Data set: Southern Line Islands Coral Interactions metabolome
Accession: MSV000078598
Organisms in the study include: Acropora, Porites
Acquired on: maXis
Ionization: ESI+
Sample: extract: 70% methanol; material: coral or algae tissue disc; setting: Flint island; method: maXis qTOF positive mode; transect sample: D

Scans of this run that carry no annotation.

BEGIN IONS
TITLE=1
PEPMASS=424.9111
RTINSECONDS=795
177.1290 22
186.9266 24
214.9121 20
220.9353 94
227.1258 23
232.9287 47
238.9530 23
288.9232 100
304.8496 23
313.1998 22
327.9676 21
371.2799 20
375.1672 25
422.7434 22
END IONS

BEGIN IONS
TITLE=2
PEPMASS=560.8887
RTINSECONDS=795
177.9511 20
220.9315 67
232.9274 21
248.9718 20
260.9263 20
288.7593 25
288.9180 100
289.8969 21
289.9307 25
360.8879 21
406.8984 24
418.8852 21
450.2889 22
500.3859 26
END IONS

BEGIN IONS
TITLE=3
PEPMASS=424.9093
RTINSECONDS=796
158.9340 46
198.9453 66
214.9164 85
217.9634 47
220.9364 68
232.9264 81
250.9383 56
251.9008 44
288.9204 67
359.8939 50
363.8960 50
380.8927 100
381.8931 52
423.2359 73
END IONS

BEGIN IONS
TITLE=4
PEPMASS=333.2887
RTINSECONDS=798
139.0088 28
144.9852 30
163.0532 30
173.0465 41
183.0641 29
207.8354 31
207.9502 34
213.8493 28
228.8904 32
232.9267 46
260.9027 31
280.2133 32
321.8872 36
331.2134 100
END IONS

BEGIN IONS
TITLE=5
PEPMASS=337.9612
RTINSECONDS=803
110.1057 48
172.1115 46
176.1481 66
221.0811 57
222.9227 50
223.0624 51
247.8526 71
256.8759 48
260.8531 52
266.0542 57
268.9154 100
283.8467 44
295.1911 54
323.2708 52
END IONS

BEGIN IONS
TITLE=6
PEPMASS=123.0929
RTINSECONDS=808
64.0125 28
102.8873 15
106.0628 35
107.0737 100
108.0770 34
END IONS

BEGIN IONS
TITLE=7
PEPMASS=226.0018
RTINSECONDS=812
98.9309 52
104.9580 47
112.9497 43
114.9554 46
117.9731 46
118.9479 43
127.9421 64
128.9526 48
138.9646 100
141.9627 54
155.9207 48
158.9599 53
170.9024 52
176.8995 43
END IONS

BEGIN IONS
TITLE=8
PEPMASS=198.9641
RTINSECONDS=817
96.9433 32
97.9394 26
117.9339 29
120.9525 57
138.9486 48
138.9666 39
139.9656 27
148.9594 30
156.9617 75
158.9897 35
174.9762 38
174.9851 100
186.1089 31
192.9810 35
END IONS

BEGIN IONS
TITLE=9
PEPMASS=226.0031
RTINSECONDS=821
103.9539 35
104.9580 30
107.9404 39
120.9561 41
126.9690 38
132.9519 31
133.0023 30
135.9486 31
138.9627 100
145.0213 39
147.9263 33
156.9750 53
174.9856 36
184.9678 49
END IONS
